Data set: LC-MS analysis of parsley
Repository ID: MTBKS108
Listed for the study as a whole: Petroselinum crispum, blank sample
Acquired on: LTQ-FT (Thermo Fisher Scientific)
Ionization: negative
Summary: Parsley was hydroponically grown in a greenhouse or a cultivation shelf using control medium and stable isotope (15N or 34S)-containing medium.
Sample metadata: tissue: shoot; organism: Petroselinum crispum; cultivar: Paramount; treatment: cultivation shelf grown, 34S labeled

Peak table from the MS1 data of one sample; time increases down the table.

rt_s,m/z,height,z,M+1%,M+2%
3392,557.1520,7.6e4,-,-,-
3392,789.6533,7.2e4,-,-,-
3392,520.7193,6.7e4,-,-,-
3392,1115.8336,5.9e4,2,156,-
3392,1115.7063,5.2e4,1,59,-
3392,1115.4771,5.0e4,1,68,-
3392,557.0962,4.9e4,-,-,-
3392,481.7811,4.8e4,-,-,-
3392,552.7722,4.7e4,-,-,-
3392,368.5103,4.2e4,-,-,-
3392,557.1745,3.8e4,-,-,-
3392,1114.8663,3.4e4,-,-,-
3392,371.5370,3.1e4,-,-,-
3392,163.0398,3.0e4,-,-,-
3392,1117.3609,3.0e4,-,-,-
3392,1115.6204,2.8e4,2,124,-
3392,1114.6268,2.4e4,-,-,-
3392,557.2004,2.3e4,-,-,-
3394,614.1715,9.1e4,-,-,-
3394,751.7800,6.7e4,-,-,-
3394,745.5440,4.7e4,-,-,-
3395,1396.8544,1.1e5,-,-,-
3395,479.8519,7.6e4,-,-,-
3395,1114.7918,3.3e4,-,-,-
3395,1395.7781,3.1e4,-,-,-
3395,554.2692,3.0e4,-,-,-
3395,552.2974,2.7e4,-,-,-
3395,539.6204,2.6e4,-,-,-
3395,561.7839,2.2e4,-,-,-
3397,1169.1874,7.0e4,-,-,-
3397,557.1937,3.1e4,-,-,-
3397,1114.5525,2.7e4,-,-,-
3397,163.0402,2.6e4,-,-,-
3397,557.2138,2.2e4,-,-,-
3399,515.1483,6.8e4,-,-,-
3399,557.1659,4.4e4,-,-,-
3399,557.1776,3.7e4,-,-,-
3399,557.1693,3.5e4,-,-,-
3399,561.1413,2.8e4,-,-,-
3401,557.1474,1.1e5,-,-,-
3401,1207.2805,7.8e4,1,77,-
3401,690.9108,4.0e4,-,-,-
3401,557.1767,2.8e4,-,-,-
3403,552.7264,2.7e4,-,-,-
3405,1170.1900,3.8e4,-,-,-
3405,1139.2238,3.4e4,1,41,-
3405,552.7444,3.2e4,-,-,-
3405,690.9226,3.1e4,-,-,-
3405,1168.1778,2.5e4,-,-,-
3407,1153.2226,4.7e4,1,58,-
3407,657.0554,3.2e4,-,-,-
3410,629.2622,1.1e5,1,34,8
3410,671.4017,2.3e4,-,-,-
3412,1145.2804,3.9e4,1,60,-
3414,957.3053,2.5e4,1,54,-
3418,943.2676,1.2e5,1,51,16
3418,661.2876,3.5e4,1,41,-
3422,787.2456,3.2e4,1,39,-
3422,1029.3261,2.7e4,1,59,22
3422,871.3034,2.2e4,1,46,-
3424,557.1872,9.6e4,1,26,-
3426,587.1405,1.1e5,1,27,4
3428,757.4015,2.9e4,1,41,-
3428,1071.5036,2.3e4,1,54,-
3430,979.3261,4.4e4,1,55,13
3432,572.1350,1.2e5,2,57,-
3432,594.1299,9.4e4,2,63,-
3432,605.1514,3.0e4,1,36,-
3439,577.2290,9.5e4,1,26,4
3439,679.1511,3.6e4,1,32,-
3441,801.2038,4.3e4,1,41,11
3443,483.2447,6.7e4,1,24,-
3443,437.2391,2.3e4,1,22,-
3445,650.1441,2.7e4,-,-,-
3450,855.2352,6.9e4,1,45,13
3454,649.1405,8.2e4,-,-,-
3457,613.2499,5.8e4,1,27,-
3457,589.3227,5.1e4,1,28,-
3459,833.2515,3.1e4,1,49,17
3468,1087.3104,2.4e4,1,45,28
3468,861.2459,2.4e4,1,39,-
3472,817.2563,2.3e4,1,29,-
3474,349.0928,8.2e4,1,18,-
3477,1029.2680,1.2e5,1,57,19
3477,659.2358,4.0e4,1,35,8
3477,1131.3747,2.3e4,1,65,14
3477,1121.2793,2.2e4,1,56,24
3479,925.4811,2.8e4,1,52,16
3487,1205.3373,3.4e4,1,60,22
3491,933.3193,5.2e4,1,55,17
3491,1133.4273,2.9e4,1,59,28
3495,1116.2720,5.7e4,-,-,-
3497,735.2148,3.7e4,1,52,-
3497,1219.4271,2.9e4,1,73,24
3499,903.3092,3.3e4,1,59,14
3499,677.2825,2.4e4,1,40,-
3501,513.1402,1.0e5,1,28,-
3503,857.2515,6.2e4,1,42,13
3510,523.2187,2.9e4,1,27,-
3513,669.3852,4.1e4,1,40,-
